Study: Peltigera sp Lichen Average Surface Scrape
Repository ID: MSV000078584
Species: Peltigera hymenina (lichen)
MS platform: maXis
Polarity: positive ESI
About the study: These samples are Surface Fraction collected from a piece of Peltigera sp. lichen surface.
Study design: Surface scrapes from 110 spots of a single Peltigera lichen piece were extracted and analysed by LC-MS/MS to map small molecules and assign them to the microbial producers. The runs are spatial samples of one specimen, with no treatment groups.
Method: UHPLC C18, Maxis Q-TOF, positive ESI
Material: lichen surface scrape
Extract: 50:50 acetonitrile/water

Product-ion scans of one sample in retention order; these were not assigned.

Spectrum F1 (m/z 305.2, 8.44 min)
	84.2(73)
	107.2(64)
	110.3(76)
	119.5(83)
	129.0(70)
	136.4(64)
	169.0(90)
	172.1(79)
	182.1(58)
	184.0(54)
	211.0(69)
	229.9(86)
	245.9(70)
	248.1(50)
	263.9(75)
	266.7(73)
	268.9(51)
	274.9(55)
	281.9(105)
	285.4(51)
	286.1(79)
	289.0(69)
	291.9(48)
	294.0(87)
	303.2(58)
	305.0(70)
	305.0(72)
	305.1(54)
	305.2(1000)
	305.2(167)

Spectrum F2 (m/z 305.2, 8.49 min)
	94.8(75)
	98.3(70)
	101.1(75)
	115.1(80)
	130.0(80)
	136.2(66)
	140.9(94)
	145.5(72)
	151.0(124)
	154.6(59)
	159.0(66)
	160.0(69)
	174.1(61)
	197.9(59)
	226.9(86)
	237.9(72)
	243.9(61)
	245.3(74)
	245.9(67)
	253.0(61)
	253.1(72)
	253.4(86)
	253.6(64)
	268.0(81)
	271.1(75)
	275.9(78)
	279.9(59)
	281.9(86)
	282.9(77)
	284.0(69)
	288.1(58)
	296.6(69)
	303.2(80)
	303.2(88)
	305.0(72)
	305.2(1000)

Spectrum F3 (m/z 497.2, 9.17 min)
	79.3(85)
	134.1(79)
	135.1(186)
	152.1(75)
	179.1(73)
	180.1(79)
	181.1(72)
	182.1(65)
	187.1(78)
	195.5(68)
	215.1(78)
	225.1(87)
	226.1(266)
	227.1(89)
	240.1(67)
	243.1(151)
	244.1(75)
	247.8(62)
	255.1(78)
	256.1(78)
	274.1(67)
	284.9(61)
	289.2(65)
	298.1(62)
	344.5(75)
	359.1(219)
	359.2(62)
	360.1(257)
	361.1(203)
	363.3(61)
	364.1(85)
	414.9(72)
	451.1(153)
	494.3(112)
	494.8(61)
	497.2(1000)

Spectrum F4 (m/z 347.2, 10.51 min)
	81.1(39)
	84.6(37)
	106.6(37)
	121.5(37)
	124.6(32)
	128.6(34)
	144.8(46)
	145.0(34)
	149.9(48)
	150.9(38)
	159.0(37)
	163.1(40)
	169.6(41)
	185.7(33)
	206.4(37)
	212.9(32)
	222.0(40)
	222.6(36)
	223.9(33)
	236.5(39)
	260.2(35)
	262.8(36)
	264.1(35)
	264.3(33)
	265.8(46)
	266.0(37)
	279.9(33)
	282.9(40)
	283.6(37)
	284.0(43)
	305.1(41)
	305.9(37)
	325.5(33)
	334.8(36)
	344.9(37)
	347.2(1000)

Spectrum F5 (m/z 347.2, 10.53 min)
	45.0(19)
	47.2(20)
	51.8(21)
	75.5(21)
	83.4(21)
	90.1(19)
	101.7(23)
	113.7(29)
	120.1(19)
	155.1(20)
	165.9(21)
	181.1(20)
	216.4(23)
	233.8(22)
	249.1(22)
	251.1(18)
	258.9(21)
	261.8(23)
	268.9(23)
	269.8(19)
	270.5(20)
	274.5(25)
	285.2(18)
	296.8(22)
	297.4(18)
	304.5(19)
	307.3(24)
	308.1(19)
	311.3(20)
	331.1(22)
	333.8(21)
	339.5(20)
	343.7(18)
	345.2(21)
	345.2(21)
	347.2(1000)

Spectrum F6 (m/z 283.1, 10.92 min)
	92.0(90)
	106.0(95)
	116.1(97)
	135.8(118)
	139.0(134)
	149.9(97)
	151.1(88)
	157.9(104)
	158.3(122)
	158.9(102)
	179.4(118)
	183.9(109)
	186.9(102)
	187.5(143)
	193.9(115)
	200.0(120)
	200.9(115)
	211.0(95)
	211.1(450)
	212.1(104)
	224.4(90)
	225.9(127)
	230.0(120)
	233.9(106)
	240.1(104)
	243.9(90)
	248.1(115)
	256.0(90)
	257.9(90)
	267.2(102)
	281.1(194)
	281.1(97)
	281.2(92)
	283.1(1000)
	283.2(321)
	283.3(129)

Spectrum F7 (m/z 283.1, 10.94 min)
	57.1(87)
	60.3(61)
	96.5(60)
	101.0(52)
	133.1(113)
	133.1(53)
	133.8(53)
	139.0(57)
	149.9(72)
	152.9(68)
	159.1(55)
	167.1(57)
	168.3(76)
	173.3(61)
	174.9(57)
	179.7(57)
	189.7(64)
	190.0(56)
	190.1(85)
	195.1(65)
	197.5(67)
	211.1(234)
	220.9(52)
	221.5(55)
	222.5(59)
	226.9(51)
	241.0(59)
	245.2(61)
	247.2(76)
	253.5(76)
	261.9(101)
	265.2(72)
	281.1(116)
	281.2(119)
	281.3(52)
	283.1(1000)

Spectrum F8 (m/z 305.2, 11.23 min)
	46.7(65)
	59.1(63)
	100.4(57)
	127.1(53)
	154.0(51)
	178.1(65)
	182.1(53)
	207.9(70)
	219.0(50)
	225.2(55)
	245.0(61)
	253.9(58)
	259.7(66)
	263.9(46)
	266.7(59)
	284.9(46)
	298.9(49)
	305.1(51)
	305.1(47)
	305.2(1000)

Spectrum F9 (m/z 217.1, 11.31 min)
	64.3(65)
	66.7(56)
	83.6(62)
	92.8(78)
	96.1(60)
	114.1(104)
	131.0(56)
	160.0(54)
	160.9(54)
	166.7(54)
	169.0(74)
	170.9(71)
	184.9(68)
	188.1(53)
	192.9(53)
	193.8(78)
	197.3(53)
	198.0(51)
	215.6(74)
	217.1(1000)

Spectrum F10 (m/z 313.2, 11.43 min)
	68.2(53)
	82.2(51)
	90.6(51)
	99.7(50)
	106.0(51)
	110.1(52)
	114.7(50)
	121.3(50)
	139.0(66)
	140.0(63)
	161.8(50)
	165.1(55)
	169.1(70)
	182.4(50)
	205.3(49)
	230.4(49)
	235.9(52)
	236.0(49)
	261.9(52)
	271.9(53)
	273.9(51)
	274.3(73)
	291.5(49)
	291.9(52)
	299.5(57)
	299.9(47)
	303.4(70)
	304.0(56)
	306.8(57)
	310.3(103)
	310.7(77)
	311.2(49)
	311.2(53)
	311.3(205)
	313.1(47)
	313.2(1000)

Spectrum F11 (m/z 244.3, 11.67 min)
	54.6(43)
	67.3(43)
	69.2(37)
	77.9(64)
	118.9(38)
	127.2(47)
	142.0(57)
	151.7(41)
	159.0(39)
	172.9(37)
	175.8(42)
	176.9(34)
	177.0(51)
	184.9(78)
	188.0(42)
	189.1(58)
	193.1(51)
	201.1(36)
	202.9(37)
	220.5(45)
	223.7(56)
	226.3(38)
	227.0(40)
	241.9(39)
	242.3(273)
	244.3(1000)
	244.3(53)

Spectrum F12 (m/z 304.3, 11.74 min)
	84.2(35)
	88.9(38)
	97.6(37)
	132.0(48)
	150.9(46)
	162.4(36)
	175.2(49)
	180.9(40)
	182.9(39)
	190.0(36)
	190.2(39)
	194.0(36)
	206.5(37)
	213.4(37)
	214.9(55)
	221.5(36)
	221.9(37)
	226.9(37)
	227.2(41)
	235.5(35)
	235.9(38)
	243.0(35)
	243.1(38)
	245.2(42)
	256.3(107)
	257.3(36)
	262.9(45)
	263.9(82)
	268.3(39)
	275.1(35)
	280.9(70)
	283.9(38)
	284.3(38)
	285.5(37)
	299.4(38)
	304.3(1000)

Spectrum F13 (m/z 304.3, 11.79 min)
	106.7(31)
	108.1(52)
	114.4(44)
	115.3(35)
	118.1(44)
	119.5(31)
	121.5(35)
	142.6(34)
	160.1(31)
	176.5(44)
	176.5(31)
	176.6(38)
	188.9(32)
	189.0(39)
	190.9(48)
	192.7(31)
	195.8(38)
	199.2(33)
	212.0(31)
	227.9(43)
	230.5(49)
	243.8(35)
	245.0(31)
	253.5(31)
	256.3(159)
	258.3(35)
	262.2(39)
	263.9(35)
	274.6(44)
	278.4(48)
	281.9(40)
	285.3(39)
	288.2(33)
	304.2(43)
	304.3(1000)
	304.4(39)

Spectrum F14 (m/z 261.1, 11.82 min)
	51.8(56)
	60.6(56)
	67.1(44)
	70.1(41)
	83.0(42)
	106.2(49)
	111.7(40)
	114.8(42)
	120.3(51)
	125.5(44)
	127.0(36)
	133.7(42)
	138.1(51)
	185.7(47)
	191.1(40)
	200.9(45)
	207.9(49)
	209.9(40)
	213.9(47)
	224.4(50)
	235.9(44)
	237.1(40)
	238.5(49)
	239.4(48)
	252.1(35)
	252.4(45)
	259.2(39)
	259.3(36)
	261.1(1000)

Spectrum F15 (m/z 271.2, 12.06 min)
	48.9(68)
	53.8(88)
	95.8(85)
	109.4(91)
	113.9(81)
	117.9(74)
	123.1(81)
	132.7(80)
	135.0(105)
	150.1(102)
	153.1(112)
	159.0(103)
	160.0(81)
	160.3(96)
	175.0(71)
	193.6(74)
	203.1(76)
	209.2(71)
	209.5(76)
	213.9(96)
	216.5(74)
	217.1(81)
	222.2(80)
	223.1(86)
	227.0(71)
	230.0(98)
	230.9(74)
	233.2(69)
	240.2(83)
	246.7(74)
	263.2(74)
	269.2(103)
	271.0(83)
	271.2(1000)
	271.3(91)
	271.3(127)

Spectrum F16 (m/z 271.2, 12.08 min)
	58.2(49)
	96.1(46)
	115.0(47)
	118.2(52)
	128.4(63)
	140.8(47)
	141.9(50)
	146.0(50)
	146.1(46)
	154.8(52)
	157.4(60)
	159.0(161)
	159.8(58)
	159.9(58)
	171.6(55)
	177.0(68)
	182.0(61)
	182.6(53)
	182.8(50)
	183.4(56)
	184.1(54)
	191.1(56)
	204.4(48)
	206.1(48)
	208.1(51)
	214.5(55)
	226.2(47)
	228.9(62)
	229.4(49)
	231.6(66)
	232.3(58)
	249.1(55)
	259.6(47)
	266.4(67)
	271.2(1000)
	271.3(105)

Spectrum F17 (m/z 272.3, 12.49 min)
	56.8(28)
	64.4(23)
	92.2(23)
	108.0(24)
	117.4(30)
	130.5(27)
	130.8(27)
	139.1(24)
	144.2(29)
	157.4(29)
	159.0(74)
	172.4(30)
	175.0(27)
	177.0(26)
	191.1(23)
	202.2(34)
	209.1(23)
	212.0(24)
	212.2(27)
	212.6(26)
	213.9(33)
	219.1(25)
	220.0(28)
	227.0(29)
	230.9(32)
	231.0(28)
	244.9(27)
	255.0(26)
	255.2(34)
	256.9(35)
	257.4(30)
	263.9(26)
	270.3(105)
	272.3(24)
	272.3(1000)
	272.5(24)

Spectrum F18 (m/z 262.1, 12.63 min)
	62.3(187)
	67.5(195)
	70.3(242)
	77.8(220)
	81.4(157)
	94.2(169)
	97.7(182)
	135.9(148)
	137.9(229)
	151.0(169)
	163.6(157)
	165.2(174)
	172.2(161)
	186.6(178)
	197.7(203)
	202.9(148)
	204.0(153)
	214.1(178)
	219.1(182)
	228.5(165)
	230.4(174)
	236.2(191)
	241.0(208)
	250.1(191)
	252.6(212)
	257.6(191)
	260.5(259)
	262.1(1000)
	262.2(373)
	262.2(356)

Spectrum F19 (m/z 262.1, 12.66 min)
	52.0(109)
	60.4(112)
	62.0(115)
	69.4(118)
	77.8(129)
	78.7(120)
	97.5(118)
	151.1(146)
	156.9(129)
	160.5(123)
	163.0(120)
	165.9(135)
	174.9(135)
	179.0(106)
	185.3(149)
	186.6(118)
	190.0(126)
	196.8(112)
	205.0(115)
	205.5(129)
	208.7(115)
	210.9(100)
	213.0(123)
	217.9(143)
	218.9(126)
	219.9(103)
	222.1(138)
	222.6(120)
	226.1(112)
	228.4(120)
	231.0(100)
	258.8(115)
	262.1(103)
	262.1(1000)
	262.2(106)
	262.3(115)

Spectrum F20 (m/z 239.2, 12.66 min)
	55.3(54)
	60.8(92)
	62.1(67)
	71.5(66)
	72.5(67)
	76.1(80)
	95.1(54)
	107.1(54)
	109.6(56)
	122.1(59)
	122.1(60)
	133.1(106)
	135.2(67)
	146.3(53)
	152.0(66)
	158.5(54)
	162.5(71)
	164.1(80)
	165.5(59)
	165.9(56)
	189.2(66)
	190.8(54)
	192.9(47)
	194.2(106)
	194.8(74)
	197.1(57)
	200.0(56)
	201.2(61)
	204.2(61)
	211.2(50)
	213.9(70)
	221.2(63)
	222.2(71)
	223.2(106)
	239.2(1000)
	239.2(117)

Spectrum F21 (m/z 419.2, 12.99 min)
	128.9(70)
	149.0(80)
	189.1(68)
	199.1(66)
	221.5(83)
	226.6(78)
	227.1(87)
	231.0(97)
	232.2(85)
	243.7(76)
	248.1(70)
	267.9(66)
	272.0(80)
	286.1(70)
	329.8(55)
	332.1(85)
	344.9(76)
	349.9(66)
	349.9(68)
	359.2(70)
	395.8(70)
	402.2(78)
	403.3(93)
	419.2(1000)
	419.3(97)

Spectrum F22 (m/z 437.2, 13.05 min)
	66.9(114)
	132.2(59)
	149.0(85)
	150.0(65)
	177.0(75)
	183.0(75)
	184.9(73)
	185.1(75)
	185.9(68)
	204.7(75)
	232.1(61)
	244.0(73)
	250.9(65)
	299.6(71)
	309.1(112)
	316.9(78)
	319.5(75)
	325.1(70)
	325.8(59)
	341.6(88)
	343.4(90)
	344.8(65)
	360.9(65)
	377.2(66)
	381.3(81)
	392.6(63)
	394.8(61)
	413.4(81)
	418.3(71)
	422.4(183)
	435.2(63)
	435.4(61)
	437.1(109)
	437.2(1000)
	437.3(122)
	437.4(121)

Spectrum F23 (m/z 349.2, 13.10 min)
	70.4(47)
	81.3(57)
	90.8(52)
	111.3(58)
	115.8(57)
	163.0(59)
	169.8(49)
	183.2(46)
	201.8(54)
	207.1(46)
	214.0(64)
	215.0(50)
	223.7(46)
	235.1(56)
	236.9(52)
	258.7(54)
	263.4(46)
	265.6(56)
	271.8(49)
	273.0(109)
	274.0(47)
	299.2(49)
	304.3(54)
	308.2(59)
	308.9(52)
	308.9(49)
	315.4(46)
	321.5(50)
	327.0(46)
	338.7(53)
	347.1(49)
	347.2(52)
	347.3(48)
	349.0(68)
	349.2(1000)
	349.3(50)

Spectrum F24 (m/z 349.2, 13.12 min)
	77.6(46)
	95.3(51)
	105.1(46)
	107.1(43)
	133.2(51)
	161.9(55)
	163.9(57)
	173.6(44)
	175.0(49)
	210.2(49)
	212.8(53)
	222.0(49)
	223.1(65)
	240.6(68)
	253.8(61)
	258.0(48)
	259.9(60)
	273.0(48)
	274.0(49)
	279.5(52)
	282.9(60)
	291.2(60)
	291.8(50)
	294.5(60)
	307.5(55)
	310.9(50)
	311.9(50)
	316.9(53)
	323.2(59)
	326.9(53)
	327.5(48)
	343.6(51)
	347.2(50)
	348.9(53)
	349.0(287)
	349.2(1000)

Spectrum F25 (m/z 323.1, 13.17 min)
	127.5(80)
	138.0(60)
	154.1(58)
	155.1(63)
	158.5(55)
	187.9(65)
	200.0(86)
	205.9(65)
	207.1(68)
	226.2(74)
	226.5(71)
	233.9(60)
	239.2(65)
	243.9(66)
	247.2(85)
	254.1(63)
	254.4(63)
	257.2(80)
	262.4(66)
	267.1(78)
	269.8(74)
	277.1(58)
	277.5(91)
	281.9(65)
	285.2(60)
	289.2(60)
	300.9(68)
	303.9(75)
	304.9(71)
	309.0(74)
	321.2(106)
	321.2(57)
	321.2(115)
	321.3(69)
	323.1(1000)
	323.2(102)

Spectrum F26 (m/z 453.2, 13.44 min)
	61.6(76)
	82.7(82)
	141.9(65)
	189.1(93)
	194.1(58)
	239.2(62)
	249.2(65)
	281.3(80)
	315.4(57)
	320.3(69)
	320.3(58)
	325.8(91)
	327.3(66)
	348.6(77)
	357.0(65)
	363.3(66)
	364.2(80)
	367.0(85)
	379.0(82)
	383.2(65)
	387.0(74)
	391.2(74)
	391.5(65)
	410.8(60)
	415.3(60)
	426.6(80)
	427.2(69)
	428.1(69)
	429.8(58)
	435.3(60)
	437.3(71)
	439.1(74)
	439.3(76)
	449.8(62)
	453.2(1000)
	453.3(88)

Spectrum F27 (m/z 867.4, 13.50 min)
	453.1(42)
	453.2(1000)
	454.2(261)
	455.2(130)
	456.2(41)

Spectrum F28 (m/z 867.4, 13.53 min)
	193.2(31)
	419.2(30)
	437.2(30)
	453.2(1000)
	454.0(36)
	454.2(232)
	455.2(216)

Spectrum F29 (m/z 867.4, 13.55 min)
	85.5(65)
	144.9(36)
	211.5(43)
	238.5(42)
	252.9(52)
	284.0(51)
	298.4(55)
	327.8(39)
	349.3(48)
	378.0(38)
	387.9(36)
	393.8(37)
	437.2(37)
	453.2(1000)
	453.6(45)
	453.6(40)
	454.2(286)
	455.2(178)
	456.2(175)
	456.3(38)
	863.4(38)

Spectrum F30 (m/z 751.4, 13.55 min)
	337.2(1000)
	338.2(245)
	339.2(78)
	437.2(371)
	438.2(87)

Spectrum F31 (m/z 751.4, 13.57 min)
	337.2(1000)
	338.2(265)
	339.2(42)
	437.2(252)
	438.2(112)
	439.2(31)

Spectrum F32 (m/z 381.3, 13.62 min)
	75.6(39)
	86.9(33)
	91.3(30)
	95.4(38)
	133.8(39)
	139.6(33)
	144.6(29)
	144.8(50)
	159.1(27)
	162.9(31)
	163.9(33)
	165.4(36)
	170.8(33)
	171.1(115)
	172.1(33)
	173.1(28)
	199.5(36)
	213.9(28)
	220.4(31)
	233.7(31)
	259.4(33)
	267.1(31)
	276.1(29)
	288.5(30)
	307.4(36)
	310.0(30)
	325.9(32)
	329.9(28)
	340.0(32)
	362.2(36)
	373.1(30)
	379.2(57)
	379.6(28)
	381.0(30)
	381.3(1000)
	381.5(54)

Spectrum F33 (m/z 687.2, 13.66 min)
	54.0(49)
	55.5(66)
	60.7(46)
	72.3(41)
	73.6(43)
	108.6(41)
	127.0(54)
	150.7(52)
	151.0(85)
	157.0(41)
	168.0(46)
	173.0(1000)
	174.0(95)
	191.0(48)
	205.0(116)
	227.6(49)
	313.0(54)
	313.1(45)
	325.8(49)
	329.0(42)
	337.2(104)
	338.2(54)
	353.2(48)
	355.1(309)
	356.1(121)
	356.3(50)
	370.2(44)
	373.1(159)
	375.1(65)
	377.2(43)
	389.0(41)
	396.9(49)
	403.1(47)
	449.1(44)
	627.3(49)
	638.8(61)

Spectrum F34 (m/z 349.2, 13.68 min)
	50.9(96)
	80.7(80)
	100.6(75)
	135.1(74)
	180.9(78)
	193.0(59)
	201.1(75)
	215.0(60)
	227.9(72)
	229.0(65)
	230.1(70)
	236.0(74)
	236.1(78)
	239.6(87)
	246.9(62)
	251.2(70)
	253.2(67)
	262.9(60)
	269.0(65)
	270.0(82)
	273.9(72)
	278.0(64)
	281.1(65)
	281.9(60)
	283.8(64)
	287.9(59)
	289.1(67)
	300.6(83)
	303.0(60)
	303.5(77)
	321.6(83)
	331.0(60)
	333.5(70)
	334.0(114)
	346.2(70)
	349.2(1000)

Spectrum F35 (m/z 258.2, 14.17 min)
	71.2(386)
	81.2(274)
	84.6(399)
	95.8(392)
	100.9(314)
	101.1(340)
	106.5(301)
	116.0(366)
	124.2(268)
	128.3(366)
	142.1(294)
	143.3(314)
	146.2(242)
	160.6(261)
	171.3(288)
	171.9(386)
	174.7(261)
	184.2(261)
	185.3(320)
	189.9(314)
	192.2(268)
	192.7(320)
	194.7(281)
	200.9(255)
	222.5(288)
	223.3(333)
	233.9(261)
	234.0(274)
	234.9(288)
	240.2(1000)
	241.1(301)
	241.2(320)
	253.0(314)
	256.3(268)
	256.3(301)
	258.2(817)

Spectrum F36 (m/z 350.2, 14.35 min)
	58.2(143)
	103.3(173)
	109.1(162)
	136.8(139)
	139.4(147)
	181.2(162)
	187.4(162)
	196.0(173)
	198.2(139)
	201.6(162)
	241.0(154)
	247.2(184)
	266.9(196)
	269.0(147)
	274.8(135)
	331.1(150)
	333.3(109)
	347.7(150)
	350.2(1000)
	350.3(177)

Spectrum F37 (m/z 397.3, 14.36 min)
	102.6(85)
	119.1(87)
	124.9(92)
	126.7(79)
	150.1(87)
	164.0(94)
	166.0(122)
	198.1(96)
	221.2(79)
	227.2(83)
	238.2(98)
	241.0(90)
	258.9(105)
	259.9(87)
	276.0(103)
	292.1(79)
	303.1(109)
	311.2(129)
	335.0(118)
	340.1(96)
	340.3(105)
	341.2(85)
	350.9(94)
	351.2(94)
	354.3(85)
	360.3(100)
	362.7(107)
	378.3(79)
	378.9(85)
	379.2(94)
	380.3(127)
	381.3(90)
	395.2(166)
	397.2(81)
	397.3(107)
	397.3(1000)

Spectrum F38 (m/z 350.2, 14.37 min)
	75.8(380)
	81.8(255)
	102.6(307)
	107.1(277)
	122.0(380)
	145.1(263)
	146.2(387)
	147.1(277)
	150.0(307)
	151.8(277)
	174.0(350)
	187.1(299)
	193.2(263)
	200.1(263)
	202.4(329)
	203.2(314)
	224.3(365)
	243.2(219)
	307.3(321)
	310.6(380)
	329.1(270)
	330.2(350)
	333.1(292)
	335.3(329)
	347.3(365)
	350.2(1000)
	350.3(642)
	350.3(664)
	350.3(547)

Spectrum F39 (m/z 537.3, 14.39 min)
	100.1(70)
	145.1(51)
	150.1(62)
	176.1(64)
	248.7(57)
	255.2(50)
	267.0(70)
	280.1(48)
	282.1(51)
	306.1(51)
	313.3(54)
	326.4(56)
	331.2(48)
	332.4(46)
	339.2(51)
	341.9(46)
	366.3(47)
	372.0(46)
	397.8(47)
	431.9(47)
	432.8(46)
	439.1(50)
	441.4(51)
	450.0(49)
	450.4(54)
	455.7(78)
	481.2(48)
	489.2(56)
	495.0(44)
	498.1(62)
	509.2(50)
	516.9(46)
	517.2(44)
	534.8(53)
	537.2(65)
	537.3(1000)

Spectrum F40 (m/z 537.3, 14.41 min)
	123.1(65)
	128.9(50)
	129.1(62)
	159.0(61)
	167.1(52)
	177.1(52)
	183.1(57)
	222.2(54)
	248.9(69)
	249.2(59)
	268.2(85)
	271.3(58)
	271.3(82)
	304.2(81)
	332.9(59)
	333.0(52)
	364.4(68)
	368.3(55)
	376.3(57)
	398.8(54)
	408.1(52)
	412.9(64)
	420.8(51)
	456.1(51)
	477.1(74)
	480.0(61)
	500.3(72)
	505.4(65)
	510.8(71)
	517.0(65)
	520.9(67)
	525.3(54)
	534.3(62)
	535.3(72)
	537.2(51)
	537.3(1000)
